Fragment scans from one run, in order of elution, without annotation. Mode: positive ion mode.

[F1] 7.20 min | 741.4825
293.1786:59 294.1790:4 311.1892:100 312.1904:9 329.2020:3 367.2163:37 413.2215:15

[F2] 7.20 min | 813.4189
86.0965:13 119.8737:3 138.8618:3 184.0736:100 208.9027:3 364.0425:4 437.1293:13

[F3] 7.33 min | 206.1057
115.9642:100 116.9719:5 133.9748:22 140.9846:3 156.9904:4 165.9915:9 184.0017:13

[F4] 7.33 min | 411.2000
131.0006:34 140.9843:31 143.0005:24 153.0207:34 157.0161:56 167.0364:41 171.0313:34 174.9908:24 181.0522:54 185.0113:38 189.0054:47 195.0679:35 201.0061:34 203.0220:33 215.0213:62 223.1001:21 229.0018:25 229.0365:49 231.0163:23 243.0163:62 243.0533:21 245.0323:23 257.0318:53 271.0469:23 285.0632:23 336.1709:28 337.1697:23 411.2044:100

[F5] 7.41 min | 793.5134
319.1944:100 320.1976:10 337.2050:67 338.2073:5 393.2315:40 394.2348:4 439.2360:6

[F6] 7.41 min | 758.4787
330.1645:13 331.1723:100 332.1744:12 363.1623:10 374.1913:6 404.2017:29 405.2074:5

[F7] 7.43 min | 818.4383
56.0668:4 62.9822:17 70.9058:4 88.9975:26 162.9073:7 184.0740:6 323.1930:5 325.2115:100 374.7373:4 457.1708:5 549.0368:5

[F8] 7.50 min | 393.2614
72.0530:2 84.0512:2 219.2795:2 270.3261:3 319.1947:15 328.6580:3 337.2038:5 393.2613:100

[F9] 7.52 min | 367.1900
116.9720:38 116.9844:22 131.0003:20 140.0005:9 143.0002:10 145.0158:16 156.9796:7 157.0157:10 158.9951:33 159.0317:7 167.0368:7 170.9950:16 173.0108:49 174.9901:53 177.0056:31 181.0523:16 185.0109:16 187.0266:11 189.0056:56 191.0216:11 199.0263:11 203.0215:10 213.0420:7 285.1354:26 303.1462:100 321.1570:43 326.1618:9 339.1693:8

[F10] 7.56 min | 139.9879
57.9353:19 98.9614:11 116.9720:100 139.9879:5

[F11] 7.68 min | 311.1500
116.9845:7 131.0002:31 140.9845:10 143.0003:23 145.0157:10 153.0210:9 155.0004:3 157.0159:15 167.0365:11 169.0160:6 170.9952:24 171.0314:8 174.9901:54 181.0522:14 185.0109:48 185.0461:4 189.0057:100 191.0008:5 195.0678:13 199.0264:27 203.0213:45 207.0676:4 209.0836:10 212.0215:4 213.0421:8 217.0368:7 225.0419:4 309.1367:10

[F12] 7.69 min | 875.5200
131.0002:22 143.0002:17 153.0211:12 157.0162:13 167.0365:15 170.9950:37 174.9900:51 181.0522:19 185.0109:70 189.0057:100 195.0682:14 199.0264:51 203.0215:55 209.0835:10 213.0421:18 217.0376:13 282.9774:10 296.9933:10 300.9856:9 309.1355:18 310.1433:23 311.0088:18 311.1512:62 312.1549:9 325.0241:21 339.0412:10 365.0540:11 367.0727:18

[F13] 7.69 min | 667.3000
130.9999:25 140.9847:8 143.0002:7 153.0213:8 157.0161:21 167.0370:7 170.9949:29 174.9899:57 181.0527:19 185.0109:74 189.0055:100 195.0679:8 199.0262:49 203.0215:69 213.0416:7 217.0372:17 223.0999:6 225.0416:7 296.9917:6 300.9885:6 309.1357:14 310.1432:16 311.0087:5 311.1511:62 312.1564:13 325.0248:8 367.0729:19 667.3076:14

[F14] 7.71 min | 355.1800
61.0110:16 75.0264:13 93.0368:27 95.0160:34 115.9638:14 117.0733:15 131.0890:12 132.9958:38 144.9959:11 147.0116:10 155.0162:11 159.0109:13 169.0327:25 172.9900:27 176.9856:74 187.0061:64 188.0086:11 191.0010:100 192.0036:13 192.9990:13 197.0630:12 201.0220:43 202.0244:16 205.0169:56 215.0380:34 311.1308:15 313.1469:38 314.1504:12

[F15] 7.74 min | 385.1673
66.8962:6 140.9846:39 142.9995:12 155.0003:7 167.0009:13 170.9956:11 174.9904:41 184.0741:15 185.0107:31 189.0059:100 191.0007:14 197.0107:9 205.0524:8 209.0116:12 211.0261:12 215.0204:15 217.0531:9 223.0262:15 259.1002:8 264.2684:9 277.0729:8 303.0871:7 315.0880:10 329.1782:31 385.1671:79

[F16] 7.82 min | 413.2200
131.0003:17 153.0204:15 157.0166:22 166.9851:18 167.0363:19 171.0309:19 195.0676:23 227.0229:15 231.0159:55 233.0791:15 245.0319:100 259.0469:92 271.0467:18 273.0630:55 287.0774:23 413.2202:96

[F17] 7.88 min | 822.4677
62.9822:4 88.9974:30 101.0452:3 162.9076:5 327.2271:100 328.2311:12 430.1747:14 444.1565:4 822.4593:5

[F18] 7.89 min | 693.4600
167.0366:6 170.9956:7 174.9899:14 181.0523:5 185.0106:11 189.0058:37 199.0267:8 203.0218:10 211.0266:5 225.0422:18 239.0573:12 335.1527:8 337.1671:100 338.1697:11 413.2199:5

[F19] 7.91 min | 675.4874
230.2195:3 319.1946:100 320.1982:13 321.2111:49 337.2050:84 338.2099:12 339.2223:55 395.2458:11 554.7056:4

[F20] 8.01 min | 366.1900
63.9849:4 116.9848:6 131.0006:21 140.0017:4 143.0006:18 153.0212:8 157.0164:9 170.9950:22 171.0320:5 174.9902:42 177.1269:4 181.0523:8 185.0105:61 186.0354:4 189.0058:100 195.0682:7 199.0261:31 203.0215:46 209.0843:7 213.0422:6 217.0366:6 223.0997:4 226.0373:5 255.0864:5 263.7251:4 323.1527:18 325.1695:41 343.1802:5

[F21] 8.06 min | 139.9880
57.9353:18 98.9614:10 116.9720:100 139.9879:5

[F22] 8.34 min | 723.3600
110.9232:5 123.0128:5 131.0005:25 133.0373:5 139.0058:6 143.0004:8 153.0204:8 157.0166:11 167.0370:21 170.9952:27 174.9900:51 181.0524:23 185.0106:76 189.0057:100 195.0690:11 199.0259:46 200.8848:7 203.0215:52 213.0420:9 217.0382:12 241.0727:8 325.0238:9 337.1667:11 339.0403:8 339.1826:65 340.1895:6 351.0403:7 395.1061:7

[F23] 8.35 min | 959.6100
131.0003:26 143.0006:8 153.0209:17 157.0161:9 167.0367:17 170.9954:24 171.0313:8 174.9903:59 179.0372:8 181.0521:28 185.0108:82 189.0056:100 195.0679:18 199.0266:49 203.0216:56 213.0425:8 217.0367:9 223.0996:7 311.0091:19 325.0251:16 337.0240:6 337.1669:8 338.1770:8 339.0401:18 339.1831:51 353.0574:7 393.0848:8 395.1044:18

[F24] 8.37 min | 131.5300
62.9295:4 78.9991:5 87.0041:5 88.0043:100 89.0020:26 97.0096:30 98.0073:8 115.9641:19 116.9721:5 117.9595:4 121.9662:3

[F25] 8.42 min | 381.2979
54.9101:4 60.0445:5 64.0162:5 131.0000:7 166.9760:6 172.9903:8 174.9896:7 176.9851:7 185.0111:9 186.0535:6 187.0057:7 189.0058:28 190.0087:8 191.0014:21 201.0226:10 203.0218:21 204.0271:6 205.0167:6 311.1628:5 339.1825:8 340.1848:11 341.0510:7 341.1804:12 357.8513:5 358.1858:5 381.2955:100

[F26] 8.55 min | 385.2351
59.0849:3 61.0708:3 74.0065:3 86.0966:4 184.0734:37 185.1911:4 263.0368:4 264.2685:22 385.2350:100

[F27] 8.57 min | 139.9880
57.9353:17 74.0967:6 98.9614:10 116.9720:100 139.9880:4

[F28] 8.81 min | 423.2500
116.9720:33 116.9847:29 131.0005:24 143.0000:11 145.0155:13 153.0206:8 155.0366:11 157.0153:9 158.9955:33 167.0369:10 170.9954:22 173.0107:70 174.9903:85 177.0052:41 181.0528:22 185.0111:25 187.0267:28 189.0059:85 191.0212:9 195.0680:23 199.0269:10 203.0216:31 213.0422:7 237.1167:10 341.1984:61 359.2090:100 360.2158:9 377.2199:30

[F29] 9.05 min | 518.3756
57.0704:3 232.0913:3 249.0664:7 305.1288:24 361.1927:100 362.1961:7 417.2542:32 418.2609:4 449.8679:4 473.3191:23

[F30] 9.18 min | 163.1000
72.9374:27 90.9477:9 105.0334:6 113.9638:77 115.9428:2 122.0712:8 131.9743:23 163.0978:100

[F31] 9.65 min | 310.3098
59.9366:3 142.9546:6 150.0065:4 159.9141:4 160.9654:8 244.9813:5 245.9824:4 246.9775:46 252.9524:5 264.9880:14 291.7203:4 310.3084:100

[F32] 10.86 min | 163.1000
60.0315:4 73.0094:4 90.8839:4 105.0333:5 122.0713:18 163.0979:100

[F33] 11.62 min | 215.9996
87.9772:100 153.0276:4 173.9887:42

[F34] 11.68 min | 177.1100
57.0461:11 61.9865:11 89.0600:100 136.0872:66

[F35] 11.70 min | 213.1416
86.9359:6 129.0481:27 145.0430:28 158.9814:5 170.1918:6 190.0532:6 195.1320:11 197.1119:6 213.1424:100

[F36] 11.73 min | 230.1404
62.9857:3 65.9113:3 66.0963:3 74.9564:3 89.8723:3 93.0196:3 122.8805:3 148.0872:26 189.1141:15 211.1262:12 230.1424:100

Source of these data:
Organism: Mus musculus
MS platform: Q Exactive
Preparation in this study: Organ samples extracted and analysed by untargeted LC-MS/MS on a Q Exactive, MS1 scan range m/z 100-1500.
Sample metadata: material: trachea; sex: female
Dataset: ABX 3D Mouse Plates 22-28
Keywords: 3DMouse
